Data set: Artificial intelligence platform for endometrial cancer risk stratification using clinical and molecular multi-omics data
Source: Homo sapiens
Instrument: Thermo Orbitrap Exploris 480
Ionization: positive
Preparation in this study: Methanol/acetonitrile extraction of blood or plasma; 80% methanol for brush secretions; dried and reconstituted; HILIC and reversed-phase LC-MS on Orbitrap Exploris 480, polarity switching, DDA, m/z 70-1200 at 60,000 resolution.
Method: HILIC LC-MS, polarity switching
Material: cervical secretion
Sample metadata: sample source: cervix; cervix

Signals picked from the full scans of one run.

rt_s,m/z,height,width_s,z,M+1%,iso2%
553,779.610,1.1e6,6,-,-,-
553,952.522,1.0e6,5,-,-,-
553,779.701,9.8e5,5,-,-,-
553,857.571,8.9e5,3,-,-,-
553,714.727,8.9e5,4,-,-,-
553,1071.461,6.1e5,7,-,-,-
553,857.170,6.0e5,4,2,146,-
553,779.883,6.0e5,6,-,-,-
553,578.294,5.8e5,48,-,-,-
553,779.337,5.3e5,6,-,-,-
553,714.978,5.0e5,3,-,-,-
553,781.427,4.9e5,5,-,-,-
553,954.965,4.7e5,4,-,-,-
553,129.102,4.6e5,27,-,-,-
553,1074.459,4.4e5,6,-,-,-
553,859.768,4.4e5,5,-,-,-
553,714.476,3.8e5,5,3,183,-
553,781.609,3.8e5,5,-,-,-
553,1071.838,3.5e5,8,-,-,-
553,716.558,3.3e5,6,-,-,-
553,955.186,3.3e5,8,-,-,-
553,779.973,3.3e5,6,-,-,-
554,857.370,1.0e6,5,-,-,-
554,857.269,9.9e5,5,-,-,-
554,779.519,9.6e5,7,-,-,-
554,779.793,9.4e5,4,-,-,-
554,1071.338,6.9e5,5,-,-,-
554,1071.586,4.5e5,8,-,-,-
554,952.856,4.5e5,6,-,-,-
554,952.299,4.4e5,4,3,149,-
554,716.391,3.8e5,5,-,-,-
554,859.668,3.8e5,7,-,-,-
554,1077.082,3.8e5,6,-,-,-
554,1079.704,3.7e5,3,-,-,-
554,1074.082,3.5e5,5,2,85,-
554,1071.211,3.3e5,7,2,178,-
554,857.470,8.1e5,5,-,-,-
554,952.411,5.2e5,9,3,188,-
554,191.077,3.9e5,13,-,-,-
554,1074.209,3.8e5,9,-,-,-
555,779.428,8.0e5,5,-,-,-
555,714.894,7.3e5,5,-,-,-
556,83.060,2.1e6,36,-,-,-
556,90.091,1.5e6,14,-,-,-
556,769.151,7.6e5,5,-,-,-
556,714.643,6.7e5,7,-,-,-
556,109.076,4.2e5,57,-,-,-
556,845.866,4.2e5,5,-,-,-
556,769.425,3.5e5,3,-,-,-
556,940.184,3.2e5,7,-,-,-
556,939.962,6.1e5,3,-,-,-
556,846.065,5.3e5,3,-,-,-
556,845.965,4.3e5,6,2,85,-
556,846.167,4.0e5,5,-,-,-
556,704.972,3.9e5,5,-,-,-
556,1057.330,3.6e5,5,-,-,-
556,72.044,3.4e5,63,-,-,-
556,846.264,3.3e5,7,-,-,-
557,940.071,5.0e5,5,-,-,-
557,769.060,4.6e5,5,-,-,-
557,942.180,4.0e5,3,-,-,-
558,113.071,4.2e5,65,-,-,-
558,139.087,3.1e5,26,-,-,-
558,455.230,3.1e5,7,2,71,-
559,304.300,2.6e6,3,1,18,-
560,70.065,1.1e6,14,-,-,-
560,487.335,3.5e5,11,-,-,-
561,189.160,2.4e6,17,1,11,-
561,260.197,1.1e6,10,-,-,-
561,274.172,1.0e6,14,-,-,-
562,760.376,2.2e6,6,2,61,-
562,547.335,1.2e6,14,1,29,-
562,104.071,8.1e5,69,-,-,-
562,771.367,6.0e5,7,2,72,-
562,484.943,3.8e5,9,-,-,-
562,101.071,3.1e5,70,-,-,-
563,479.907,6.4e5,10,3,68,-
564,559.616,4.7e5,9,3,86,-
566,161.128,9.8e5,16,-,-,-
566,144.102,3.1e5,21,-,-,-
567,578.624,1.2e6,8,3,70,-
567,72.081,1.0e6,68,-,-,-
567,867.432,4.3e5,9,1,30,-
568,304.300,1.6e6,3,1,27,-
569,119.081,1.3e6,74,-,-,-
569,116.071,2.0e6,3,-,-,-
570,102.055,2.4e6,86,-,-,-
570,188.176,5.9e5,65,-,-,-
570,191.103,3.1e5,48,-,-,-
571,83.060,1.8e6,6,1,6,-
571,119.090,3.3e5,42,-,-,-
572,116.071,2.0e6,3,-,-,-
572,304.300,1.4e6,4,-,-,-
572,288.004,6.9e5,60,-,-,-
572,244.014,5.9e5,64,-,-,-
572,310.201,5.3e5,103,-,-,-
573,235.093,2.6e6,103,-,-,-
573,70.065,8.4e5,27,-,-,-
573,298.187,4.5e5,18,-,-,-
573,246.181,3.4e6,14,1,12,-
574,175.144,1.6e6,17,1,10,-
574,279.686,3.5e5,21,-,-,-
575,357.221,7.1e5,13,2,44,-
575,86.060,4.0e5,109,-,-,-
577,127.050,3.3e5,45,-,-,-
580,152.071,3.5e5,61,-,-,-
581,357.250,1.8e6,14,-,-,-
581,84.081,1.5e6,16,-,-,-
581,151.096,3.4e5,78,-,-,-
584,110.060,3.8e5,71,-,-,-
584,358.253,3.5e5,16,-,-,-
584,257.100,3.2e5,47,-,-,-
585,287.244,5.5e5,130,-,-,-
585,126.055,3.6e5,63,-,-,-
591,83.060,2.1e6,38,-,-,-
591,288.254,1.4e6,58,1,18,-
591,369.250,6.4e5,12,1,19,-
591,281.049,4.7e5,41,-,-,-
591,96.045,4.1e5,71,-,-,-
593,122.081,5.2e5,55,-,-,-
593,310.235,8.7e5,37,1,21,-
593,236.201,3.1e5,19,-,-,-
595,237.196,6.3e5,53,-,-,-
595,306.243,5.6e5,50,-,-,-
595,106.086,3.9e5,56,-,-,-
595,617.180,3.6e6,15,-,-,-
595,208.170,3.5e6,52,1,14,-
596,169.134,3.0e6,53,-,-,-
597,125.071,7.6e5,81,-,-,-
597,89.060,4.2e5,85,-,-,-
597,181.170,3.7e5,39,-,-,-
597,614.181,5.4e5,16,1,36,-
597,125.107,3.4e5,42,-,-,-
598,618.182,8.3e5,13,-,-,-
599,359.124,3.9e5,52,-,-,-
599,179.118,3.1e5,64,-,-,-
601,663.453,3.9e5,11,1,57,-
601,120.081,4.5e5,30,-,-,-
603,252.171,6.5e5,54,-,-,-
604,304.300,1.6e6,3,1,22,-
609,74.097,2.1e6,13,-,-,-
611,74.097,2.1e6,3,-,-,-
618,74.096,2.5e6,7,-,-,-
620,128.953,4.5e5,38,-,-,-
645,128.953,3.8e5,8,-,-,-
647,130.159,5.8e5,85,-,-,-
649,144.927,6.0e5,20,-,-,-
649,128.953,4.4e5,11,-,-,-
650,102.128,2.6e6,6,-,-,-
651,160.901,6.3e5,26,-,-,-
655,84.081,8.2e5,57,-,-,-
661,102.128,3.3e6,14,-,-,-
667,83.061,5.5e5,11,-,-,-
669,102.128,3.7e6,7,-,-,-
675,102.128,3.8e6,5,-,-,-
681,102.128,4.1e6,7,-,-,-
683,83.061,5.2e5,8,-,-,-
685,114.066,5.0e5,24,-,-,-
687,99.055,3.9e5,40,-,-,-
694,83.061,5.1e5,6,-,-,-
695,99.055,4.5e5,13,-,-,-
696,100.076,3.6e5,66,-,-,-
697,83.061,5.3e5,3,-,-,-
698,97.040,3.1e5,58,-,-,-
700,83.061,5.0e5,5,-,-,-
704,99.055,4.7e5,6,-,-,-
706,84.081,4.6e5,5,-,-,-
709,99.055,4.9e5,3,-,-,-
709,114.066,4.5e5,6,-,-,-
712,84.081,4.6e5,5,-,-,-
712,99.055,5.2e5,8,-,-,-
712,83.061,5.0e5,9,-,-,-
